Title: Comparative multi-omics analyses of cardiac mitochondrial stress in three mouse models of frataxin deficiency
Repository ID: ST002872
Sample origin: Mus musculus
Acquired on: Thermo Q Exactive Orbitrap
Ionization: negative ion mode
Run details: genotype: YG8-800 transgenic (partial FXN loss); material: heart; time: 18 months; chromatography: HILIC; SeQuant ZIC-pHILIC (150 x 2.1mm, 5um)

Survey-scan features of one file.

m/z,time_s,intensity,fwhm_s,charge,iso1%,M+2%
325.107,421,1.4e5,10,1,19,-
272.099,421,6.3e4,14,-,-,-
137.987,421,5.3e4,28,-,-,-
283.164,421,5.1e4,10,-,-,-
404.141,421,3.2e4,15,-,-,-
185.045,421,3.0e4,35,-,-,-
213.088,421,2.7e4,9,-,-,-
149.945,421,2.7e4,88,-,-,-
366.114,421,2.3e4,14,-,-,-
188.020,421,2.1e4,29,-,-,-
214.069,421,2.1e4,10,-,-,-
160.061,422,1.1e5,11,-,-,-
130.092,422,1.0e5,10,-,-,-
173.093,422,5.2e4,7,-,-,-
141.023,422,4.0e4,112,-,-,-
119.039,422,3.9e4,240,-,-,-
183.027,422,2.7e4,14,-,-,-
428.115,422,2.4e4,15,-,-,-
320.088,422,2.4e4,15,-,-,-
177.048,422,2.4e4,163,-,-,-
127.001,424,2.0e5,149,-,-,-
112.015,424,6.3e4,266,-,-,-
167.979,424,6.1e4,10,-,-,-
215.065,424,5.7e4,18,-,-,-
242.007,424,4.7e4,25,-,-,-
181.025,424,2.1e4,144,-,-,-
237.055,424,2.1e4,10,-,-,-
568.147,424,2.1e4,16,-,-,-
132.012,425,1.7e5,9,-,-,-
128.072,425,4.1e4,18,-,-,-
138.031,425,3.5e4,289,-,-,-
141.011,425,3.5e4,30,-,-,-
195.033,425,3.2e4,10,-,-,-
214.016,425,2.6e4,5,-,-,-
188.046,425,2.4e4,16,-,-,-
190.051,425,2.0e4,55,-,-,-
130.051,426,2.6e5,25,-,-,-
167.021,426,2.3e4,78,-,-,-
89.007,426,2.2e4,336,-,-,-
118.918,427,1.5e5,18,-,-,-
187.010,427,3.4e4,101,-,-,-
176.093,429,2.0e5,10,1,7,-
168.005,429,1.6e5,5,-,-,-
219.087,429,3.2e4,10,-,-,-
165.056,429,2.5e4,26,-,-,-
207.077,429,2.1e4,10,-,-,-
366.033,429,2.0e4,6,-,-,-
122.025,430,1.8e5,93,-,-,-
437.087,430,3.0e4,10,-,-,-
133.050,431,6.9e4,9,-,-,-
269.055,431,2.3e4,13,-,-,-
168.005,434,1.6e5,5,-,-,-
218.189,434,3.9e4,10,-,-,-
240.085,434,3.5e4,11,-,-,-
409.085,434,2.6e4,10,-,-,-
349.076,435,2.4e5,14,1,19,-
486.184,435,1.1e5,8,-,-,-
146.082,435,1.0e5,11,-,-,-
508.166,435,7.9e4,9,-,-,-
318.029,435,7.0e4,9,-,-,-
189.004,435,5.6e4,15,-,-,-
219.101,435,5.4e4,11,-,-,-
382.097,435,4.8e4,13,-,-,-
330.069,435,4.8e4,13,-,-,-
322.088,435,4.6e4,11,-,-,-
404.091,435,2.9e4,13,-,-,-
535.154,435,2.6e4,6,-,-,-
358.065,435,2.2e4,10,-,-,-
360.115,435,2.2e4,9,-,-,-
125.900,435,2.2e4,22,-,-,-
459.196,436,1.9e5,9,1,20,-
382.109,436,1.8e5,11,1,15,-
303.081,436,1.7e5,10,-,-,-
410.130,436,1.6e5,10,1,21,-
276.062,436,1.0e5,11,-,-,-
322.077,436,9.7e4,11,-,-,-
392.069,436,5.5e4,11,-,-,-
445.200,436,4.7e4,8,-,-,-
303.050,436,4.5e4,14,-,-,-
316.080,436,4.1e4,10,-,-,-
325.032,436,3.8e4,14,-,-,-
278.059,436,3.3e4,9,-,-,-
541.201,436,3.2e4,8,-,-,-
590.169,436,3.2e4,8,-,-,-
268.070,436,2.7e4,11,-,-,-
557.136,436,2.6e4,8,-,-,-
398.083,436,2.5e4,8,-,-,-
221.030,436,2.5e4,9,-,-,-
117.075,436,2.3e4,114,-,-,-
392.120,438,1.9e5,9,1,17,-
431.079,438,1.0e5,14,-,-,-
302.065,438,6.0e4,8,-,-,-
409.146,438,3.9e4,9,-,-,-
464.113,438,3.6e4,13,-,-,-
429.191,438,3.3e4,10,-,-,-
321.081,438,3.2e4,10,-,-,-
188.056,438,3.1e4,14,-,-,-
352.051,438,3.0e4,11,-,-,-
464.099,438,2.0e4,8,-,-,-
453.061,439,2.2e4,13,-,-,-
